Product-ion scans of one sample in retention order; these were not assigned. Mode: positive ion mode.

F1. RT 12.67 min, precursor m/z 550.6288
550.6281 <1.000>

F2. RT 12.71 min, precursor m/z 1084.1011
133.0846 <0.091> 177.1140 <0.107> 181.1631 <0.054> 245.2226 <0.069> 263.2360 <0.154> 283.1747 <0.127> 306.2083 <0.060> 307.2620 <1.000> 308.2662 <0.273> 309.2745 <0.083> 1023.1447 <0.085> 1080.4094 <0.069> 1081.0804 <0.055> 1082.0720 <0.052> 1084.0986 <0.463>

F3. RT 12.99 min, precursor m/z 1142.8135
89.0612 <0.064> 133.0844 <0.120> 195.1227 <0.049> 239.1466 <0.064> 245.2267 <0.101> 263.2397 <0.136> 264.2403 <0.047> 307.2629 <1.000> 308.2671 <0.247> 309.2751 <0.098> 327.1999 <0.037> 395.3242 <0.037> 861.0312 <0.048> 1142.8016 <0.430>

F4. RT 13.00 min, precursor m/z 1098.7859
81.0705 <0.044> 89.0606 <0.043> 97.1006 <0.032> 107.0853 <0.035> 111.1167 <0.038> 121.1009 <0.032> 123.1159 <0.025> 125.0982 <0.027> 133.0876 <0.068> 161.1342 <0.027> 179.1411 <0.032> 195.1233 <0.042> 239.1538 <0.026> 245.2276 <0.049> 246.2335 <0.036> 263.2377 <0.104> 264.2411 <0.030> 289.2520 <0.024> 307.2632 <1.000> 308.2680 <0.232> 309.2773 <0.072> 327.2015 <0.042> 743.4993 <0.031> 821.6200 <0.025> 875.5697 <0.027> 1007.6451 <0.085> 1008.6456 <0.045> 1095.1132 <0.034> 1096.7554 <0.032> 1097.1099 <0.029>

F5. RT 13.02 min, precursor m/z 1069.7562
89.0589 <0.047> 109.0994 <0.029> 133.0872 <0.079> 161.1372 <0.030> 163.1445 <0.036> 165.1620 <0.038> 175.1466 <0.032> 177.1102 <0.053> 195.1254 <0.051> 239.1498 <0.064> 245.2251 <0.083> 263.2377 <0.174> 283.1724 <0.034> 284.1944 <0.032> 307.2634 <1.000> 308.2671 <0.245> 309.2727 <0.055> 327.1986 <0.028> 351.2867 <0.028> 541.3774 <0.030> 585.4032 <0.040> 629.4379 <0.037> 635.4380 <0.030> 963.6233 <0.072> 964.6172 <0.040> 1044.0532 <0.036> 1067.4042 <0.037> 1067.7307 <0.055> 1068.0172 <0.028> 1068.0934 <0.048> 1069.7629 <0.259>

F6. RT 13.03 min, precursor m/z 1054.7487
89.0593 <0.052> 111.1168 <0.032> 133.0839 <0.071> 149.1340 <0.032> 165.1270 <0.031> 175.1460 <0.032> 177.1074 <0.064> 195.1202 <0.060> 221.2288 <0.034> 239.1487 <0.051> 245.2219 <0.067> 263.2362 <0.104> 264.2403 <0.039> 283.1779 <0.049> 284.1826 <0.043> 289.2551 <0.044> 307.2643 <1.000> 308.2284 <0.032> 308.2680 <0.247> 309.2752 <0.087> 327.1980 <0.038> 351.2949 <0.062> 541.3712 <0.088> 585.4063 <0.039> 821.6121 <0.071> 822.6282 <0.052> 865.6325 <0.031> 866.6370 <0.033> 909.6771 <0.034> 999.6835 <0.041> 1050.7401 <0.030> 1051.0914 <0.031> 1052.7472 <0.043> 1053.0757 <0.066> 1054.7518 <0.402>

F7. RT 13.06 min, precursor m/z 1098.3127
81.0725 <0.027> 89.0584 <0.038> 95.0871 <0.035> 97.1014 <0.026> 109.1017 <0.040> 125.1345 <0.027> 133.0851 <0.088> 151.1537 <0.032> 175.1518 <0.035> 177.1122 <0.053> 195.1203 <0.064> 239.1487 <0.036> 245.2243 <0.085> 263.2370 <0.164> 264.2419 <0.047> 283.1752 <0.035> 305.2492 <0.024> 307.2062 <0.027> 307.2628 <1.000> 308.2657 <0.216> 309.2781 <0.054> 327.2035 <0.030> 351.2901 <0.030> 787.5261 <0.029> 875.5867 <0.031> 876.5757 <0.033> 919.5981 <0.027> 953.6747 <0.025> 1007.6364 <0.102> 1008.6559 <0.068> 1051.6720 <0.034> 1052.6862 <0.030> 1094.4407 <0.026> 1094.7493 <0.025> 1096.7753 <0.039> 1098.3121 <0.641>

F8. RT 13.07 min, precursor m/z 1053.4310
123.1178 <0.041> 133.0854 <0.113> 137.1335 <0.040> 161.1334 <0.034> 175.1472 <0.034> 177.1172 <0.032> 179.1789 <0.027> 195.1260 <0.039> 239.1494 <0.045> 245.2229 <0.092> 246.2253 <0.029> 263.2377 <0.159> 264.2386 <0.048> 281.2460 <0.030> 283.1726 <0.027> 307.2635 <1.000> 308.2673 <0.265> 309.2752 <0.091> 327.2008 <0.036> 541.3654 <0.028> 629.4164 <0.027> 673.4427 <0.027> 743.4849 <0.032> 777.5855 <0.033> 821.6064 <0.069> 822.6143 <0.063> 865.6442 <0.054> 866.6344 <0.037> 909.6634 <0.036> 1049.3883 <0.061> 1049.7223 <0.068> 1050.0492 <0.098> 1050.3967 <0.055> 1050.7223 <0.040> 1051.0914 <0.027> 1051.7311 <0.027>

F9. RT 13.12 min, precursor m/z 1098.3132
89.0603 <0.033> 109.1022 <0.049> 125.1339 <0.048> 133.0848 <0.084> 133.1015 <0.057> 149.1314 <0.041> 177.1131 <0.056> 195.1205 <0.049> 245.2266 <0.092> 263.2383 <0.203> 264.2432 <0.043> 307.2623 <1.000> 308.2685 <0.267> 309.2804 <0.047> 1007.6472 <0.147> 1008.6642 <0.059> 1043.0358 <0.040> 1044.0494 <0.042> 1045.0527 <0.036> 1051.6685 <0.056> 1094.0786 <0.036> 1094.7397 <0.048> 1096.7856 <0.040> 1098.3115 <0.894>

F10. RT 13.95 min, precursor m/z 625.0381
475.9938 <0.023> 477.9899 <0.038> 540.0057 <0.101> 558.0161 <0.035> 622.0286 <1.000> 623.0317 <0.173>

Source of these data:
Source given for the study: food metagenome
MS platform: maXis
Material: Polenta corn grits
Method: dilution 5x
Data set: GFOP - subsets - Qemistree
